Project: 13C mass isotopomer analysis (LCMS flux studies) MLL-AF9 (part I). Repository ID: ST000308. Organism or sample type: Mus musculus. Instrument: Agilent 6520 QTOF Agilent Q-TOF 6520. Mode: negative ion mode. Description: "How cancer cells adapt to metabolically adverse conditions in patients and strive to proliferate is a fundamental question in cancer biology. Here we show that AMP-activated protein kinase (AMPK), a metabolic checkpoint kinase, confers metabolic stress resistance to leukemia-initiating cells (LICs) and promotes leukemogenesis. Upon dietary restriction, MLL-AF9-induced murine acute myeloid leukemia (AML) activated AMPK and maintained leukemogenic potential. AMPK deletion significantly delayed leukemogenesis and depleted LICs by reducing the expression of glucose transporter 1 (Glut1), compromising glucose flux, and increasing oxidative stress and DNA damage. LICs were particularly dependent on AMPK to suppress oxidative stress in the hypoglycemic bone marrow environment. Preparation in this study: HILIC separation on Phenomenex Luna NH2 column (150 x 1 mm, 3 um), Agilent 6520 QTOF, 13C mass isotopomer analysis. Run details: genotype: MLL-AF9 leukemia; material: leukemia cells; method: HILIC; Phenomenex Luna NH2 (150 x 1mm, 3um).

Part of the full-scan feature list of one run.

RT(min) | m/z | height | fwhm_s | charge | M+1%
2.27 | 727.992 | 3.5e3 | 11 | - | -
2.27 | 982.989 | 2.5e3 | 9 | - | -
2.27 | 966.995 | 2.5e3 | 20 | - | -
2.27 | 553.192 | 2.4e3 | 22 | - | -
2.27 | 275.104 | 2.2e3 | 10 | - | -
2.27 | 455.060 | 2.1e3 | 8 | - | -
2.27 | 199.131 | 2.1e3 | 9 | - | -
2.27 | 769.633 | 2.1e3 | 19 | - | -
2.27 | 750.598 | 2.0e3 | 9 | - | -
2.27 | 577.122 | 1.8e3 | 7 | - | -
2.27 | 785.669 | 1.8e3 | 21 | 1 | 77
2.27 | 775.623 | 1.7e3 | 21 | 1 | 66
2.27 | 774.635 | 1.7e3 | 17 | - | -
2.27 | 420.794 | 1.6e3 | 7 | - | -
2.27 | 581.958 | 1.6e3 | 5 | - | -
2.27 | 428.787 | 1.5e3 | 13 | - | -
2.27 | 756.546 | 1.5e3 | 12 | - | -
2.27 | 463.139 | 1.4e3 | 7 | - | -
2.27 | 965.999 | 1.4e3 | 17 | - | -
2.27 | 706.573 | 1.4e3 | 6 | - | -
2.27 | 707.577 | 1.4e3 | 7 | - | -
2.27 | 827.986 | 1.4e3 | 13 | - | -
2.27 | 311.162 | 1.2e3 | 10 | - | -
2.28 | 115.075 | 6.1e3 | 24 | - | -
2.28 | 129.090 | 2.7e3 | 26 | - | -
2.28 | 575.117 | 2.6e3 | 6 | - | -
2.28 | 589.169 | 2.3e3 | 9 | - | -
2.28 | 433.138 | 2.2e3 | 22 | - | -
2.28 | 688.574 | 2.1e3 | 15 | - | -
2.28 | 719.216 | 1.9e3 | 8 | - | -
2.28 | 199.165 | 1.7e3 | 7 | - | -
2.28 | 590.481 | 1.4e3 | 19 | - | -
2.28 | 457.063 | 1.4e3 | 6 | - | -
2.28 | 471.108 | 1.2e3 | 7 | - | -
2.28 | 661.348 | 1.2e3 | 9 | - | -
2.30 | 713.184 | 5.0e3 | 5 | 1 | 57
2.30 | 659.196 | 5.0e3 | 6 | 1 | 50
2.30 | 723.475 | 4.9e3 | 3 | 2 | 93
2.30 | 369.240 | 4.8e3 | 38 | - | -
2.30 | 401.050 | 4.6e3 | 4 | - | -
2.30 | 273.152 | 3.8e3 | 7 | - | -
2.30 | 539.139 | 3.7e3 | 5 | - | -
2.30 | 593.130 | 3.5e3 | 5 | - | -
2.30 | 249.159 | 2.9e3 | 5 | - | -
2.30 | 540.143 | 2.3e3 | 5 | - | -
2.30 | 773.152 | 2.3e3 | 11 | - | -
2.30 | 311.112 | 1.9e3 | 9 | - | -
2.30 | 541.156 | 1.2e3 | 5 | - | -
2.32 | 272.108 | 5.4e3 | 5 | - | -
2.32 | 514.307 | 5.2e3 | 6 | - | -
2.32 | 319.095 | 4.2e3 | 5 | - | -
2.32 | 93.034 | 3.8e3 | 6 | - | -
2.32 | 333.109 | 3.7e3 | 5 | - | -
2.32 | 543.101 | 3.4e3 | 4 | - | -
2.32 | 489.341 | 3.1e3 | 4 | - | -
2.32 | 483.309 | 3.0e3 | 6 | - | -
2.32 | 306.154 | 2.8e3 | 5 | - | -
2.32 | 479.363 | 2.7e3 | 6 | - | -
2.32 | 273.097 | 1.9e3 | 6 | - | -
2.32 | 279.232 | 1.5e3 | 5 | - | -
2.33 | 504.285 | 5.7e3 | 5 | 1 | 33
2.33 | 1051.654 | 5.7e3 | 5 | 1 | 61
2.33 | 590.262 | 5.7e3 | 8 | - | -
2.33 | 626.352 | 5.1e3 | 5 | - | -
2.33 | 608.390 | 4.8e3 | 6 | 1 | 36
2.33 | 628.365 | 4.6e3 | 5 | - | -
2.33 | 281.247 | 3.8e3 | 6 | - | -
2.33 | 794.948 | 3.7e3 | 5 | - | -
2.33 | 636.349 | 3.6e3 | 4 | - | -
2.33 | 744.952 | 3.3e3 | 5 | - | -
2.33 | 283.117 | 3.3e3 | 4 | - | -
2.33 | 513.321 | 3.3e3 | 4 | - | -
2.33 | 264.159 | 3.2e3 | 4 | - | -
2.33 | 844.947 | 3.1e3 | 5 | - | -
2.33 | 515.313 | 2.9e3 | 4 | - | -
2.33 | 694.955 | 2.8e3 | 6 | - | -
2.33 | 1050.676 | 2.7e3 | 4 | - | -
2.33 | 944.939 | 2.5e3 | 5 | - | -
2.33 | 792.509 | 2.5e3 | 10 | 1 | 39
2.33 | 1075.685 | 2.3e3 | 4 | - | -
2.33 | 644.962 | 2.3e3 | 7 | - | -
2.33 | 349.080 | 2.2e3 | 4 | - | -
2.33 | 994.937 | 2.1e3 | 5 | - | -
2.33 | 778.518 | 1.9e3 | 11 | - | -
2.33 | 360.309 | 1.6e3 | 9 | - | -
2.33 | 253.216 | 1.6e3 | 4 | - | -
2.33 | 592.262 | 1.5e3 | 7 | - | -
2.35 | 452.280 | 4.8e3 | 4 | - | -
2.35 | 1077.701 | 4.3e3 | 4 | 1 | 54
2.35 | 1037.671 | 4.3e3 | 5 | 1 | 57
2.35 | 134.046 | 4.1e3 | 7 | - | -
2.35 | 241.082 | 3.5e3 | 9 | - | -
2.35 | 1035.689 | 2.9e3 | 5 | - | -
2.35 | 356.103 | 2.4e3 | 7 | - | -
2.35 | 544.965 | 2.2e3 | 5 | - | -
2.35 | 594.962 | 2.0e3 | 8 | - | -
2.35 | 494.968 | 1.9e3 | 13 | - | -
2.35 | 135.045 | 1.7e3 | 7 | - | -
2.35 | 664.385 | 1.7e3 | 5 | - | -
2.35 | 1111.624 | 1.6e3 | 5 | - | -
